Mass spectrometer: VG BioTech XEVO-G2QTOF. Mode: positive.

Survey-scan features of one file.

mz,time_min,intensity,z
229.155,0.96,1.7e3,-
241.072,0.96,7.5e2,-
154.088,0.96,7.0e2,-
396.152,0.96,6.3e2,-
259.083,0.96,6.0e2,-
352.141,0.96,5.7e2,-
166.085,0.96,5.7e2,-
150.077,0.96,9.3e2,-
174.076,0.96,5.6e2,-
383.088,0.96,1.1e3,-
343.122,0.96,9.1e2,-
241.153,0.96,7.2e2,-
398.162,0.96,5.0e2,-
307.096,0.96,1.2e3,-
241.075,0.96,9.7e2,-
226.071,0.96,6.4e2,-
426.154,0.96,5.4e2,-
396.038,0.96,5.1e2,-
332.133,0.97,1.6e3,-
367.097,0.97,5.9e2,-
460.200,0.97,1.2e3,1
102.055,0.97,5.2e2,-
232.151,0.97,5.0e2,-
150.080,0.97,5.9e2,-
275.992,0.97,5.0e2,-
241.156,0.98,8.9e2,-
130.048,0.99,5.6e2,-
460.205,0.99,8.9e2,-
302.066,0.99,5.8e2,-
198.150,0.99,5.8e2,-
645.171,1.00,9.2e2,-
307.089,1.00,5.6e2,-
351.068,1.00,1.4e3,-
381.204,1.01,9.1e2,-
332.135,1.01,6.0e2,-
145.053,1.01,5.5e2,-
337.088,1.02,6.9e2,-
463.066,1.03,5.0e2,-
383.085,1.03,9.1e2,-
244.080,1.04,7.0e2,-
175.024,1.08,6.2e2,-
143.123,1.09,6.5e2,-
160.059,1.09,1.1e3,-
128.950,1.13,5.1e2,-
128.104,1.14,6.1e2,-
130.966,1.15,5.7e2,-
188.091,1.15,1.5e3,-
210.923,1.16,5.5e2,-
158.961,1.18,9.2e2,-
381.080,1.20,5.4e2,-
118.086,1.20,7.2e2,-
141.956,1.21,5.9e2,-
188.095,1.21,8.8e2,-
124.040,1.22,5.5e2,-
188.092,1.23,7.3e2,-
144.100,1.24,5.2e2,-
215.138,1.25,5.2e2,-
144.102,1.26,8.1e2,-
188.088,1.27,6.3e2,-
130.966,1.27,5.0e2,-
160.061,1.29,6.5e2,-
70.065,1.29,8.5e2,-
307.086,1.30,5.8e2,-
307.096,1.30,1.0e3,-
188.091,1.31,6.4e2,-
335.074,1.32,5.9e2,-
262.092,1.33,9.2e2,-
335.079,1.33,5.4e2,-
150.057,1.33,6.4e2,-
335.074,1.34,9.4e2,-
82.028,1.34,7.6e2,-
150.061,1.36,6.0e2,-
262.094,1.36,1.3e3,-
335.074,1.36,7.6e2,-
229.154,1.37,5.5e2,-
246.094,1.37,5.3e2,-
262.090,1.37,1.2e3,-
229.160,1.39,5.1e2,-
188.089,1.39,6.3e2,-
229.154,1.40,8.9e2,-
229.155,1.41,1.1e3,-
162.076,1.44,5.1e2,-
246.097,1.45,1.1e3,-
264.108,1.46,9.5e2,-
84.044,1.46,8.2e2,-
130.966,1.48,6.4e2,-
246.098,1.51,5.8e2,-
129.017,1.52,6.0e2,-
264.108,1.55,5.4e2,-
188.091,1.59,1.6e3,-
160.107,1.60,6.9e2,-
229.156,1.64,5.0e2,-
130.963,1.66,5.4e2,-
130.966,1.67,6.1e2,-
158.002,1.69,5.4e2,-
141.958,1.70,1.2e3,-
128.949,1.71,5.7e2,-
332.127,1.71,5.3e2,-
186.959,1.73,5.4e2,-
292.023,1.73,5.0e2,-
319.213,1.74,6.8e2,-
229.157,1.75,1.2e3,-
181.049,1.76,6.4e2,-
130.965,1.77,5.7e2,-
292.025,1.77,5.6e2,-
176.094,1.77,5.8e2,-
376.199,1.78,5.3e2,-
182.081,1.78,9.4e2,1
198.146,1.79,6.6e2,-
165.054,1.79,5.5e2,-
420.225,1.80,1.4e3,1
332.131,1.81,7.4e2,1
406.208,1.81,1.0e3,1
166.072,1.81,1.3e3,-
176.091,1.81,9.4e2,-
170.045,1.82,7.9e2,-
418.211,1.82,6.7e2,-
406.204,1.82,8.1e2,-
416.186,1.83,6.5e2,-
332.136,1.83,5.2e2,-
93.070,1.83,6.3e2,-
388.199,1.84,6.8e2,-
632.256,1.84,5.0e2,-
221.092,1.84,6.6e2,-
200.160,1.84,5.2e2,-
415.208,1.85,1.1e3,-
352.138,1.86,1.0e3,-
206.102,1.87,5.2e2,-
237.088,1.87,8.3e2,1
268.105,1.87,5.8e2,-
186.956,1.87,5.0e2,-
86.096,1.89,8.5e2,-
415.205,1.89,7.4e2,-
128.950,1.89,5.8e2,-
130.966,1.90,8.5e2,-
188.128,1.90,6.4e2,-
152.056,1.92,5.7e2,-
171.065,1.92,1.2e3,-
202.177,1.93,6.1e2,-
241.154,1.93,1.0e3,-
202.180,1.93,5.6e2,-
259.075,1.94,5.4e2,-
256.155,1.95,1.4e3,-
186.957,1.95,7.1e2,-
355.107,1.95,5.8e2,-
178.087,1.96,8.4e2,-
325.141,1.96,7.4e2,-
302.083,1.97,5.6e2,-
211.061,1.97,5.4e2,-
184.062,1.97,6.4e2,-
189.095,1.98,5.4e2,-
197.081,1.98,1.3e3,-
198.077,1.98,6.0e2,-
211.058,1.99,6.0e2,-
355.108,1.99,8.5e2,-
222.093,1.99,5.0e2,-
302.087,1.99,8.3e2,-
352.142,2.00,6.1e2,-
342.143,2.00,6.9e2,-
352.134,2.01,6.3e2,-
176.089,2.01,5.7e2,-
204.066,2.01,5.1e2,-
204.085,2.01,1.1e3,-
256.153,2.01,9.0e2,-
211.060,2.01,7.9e2,-
352.139,2.02,7.5e2,-
259.073,2.02,6.3e2,-
355.103,2.03,9.9e2,-
181.050,2.03,6.3e2,-
490.226,2.04,6.0e2,-
193.071,2.04,6.1e2,-
480.245,2.04,1.2e3,-
230.105,2.04,5.0e2,-
384.141,2.05,6.4e2,-
150.055,2.05,5.9e2,-
371.146,2.05,1.2e3,-
209.092,2.05,9.2e2,-
181.047,2.05,5.7e2,-
209.087,2.05,5.3e2,-
229.109,2.05,6.6e2,-
318.042,2.06,6.5e2,-
153.080,2.06,6.0e2,-
353.134,2.06,6.0e2,-
163.061,2.06,5.8e2,-
384.154,2.06,7.4e2,-
384.149,2.07,9.0e2,-
145.049,2.07,7.8e2,-
127.039,2.07,6.6e2,-
233.983,2.07,6.2e2,-
303.085,2.07,1.3e3,-
229.108,2.08,6.3e2,-
319.048,2.08,6.7e2,-
181.050,2.09,1.6e3,-
180.089,2.11,1.6e3,1
200.092,2.11,5.5e2,-
190.049,2.13,1.1e3,-
355.099,2.13,7.1e2,-
138.091,2.14,9.4e2,-
127.070,2.14,1.1e3,-
532.208,2.14,7.9e2,-
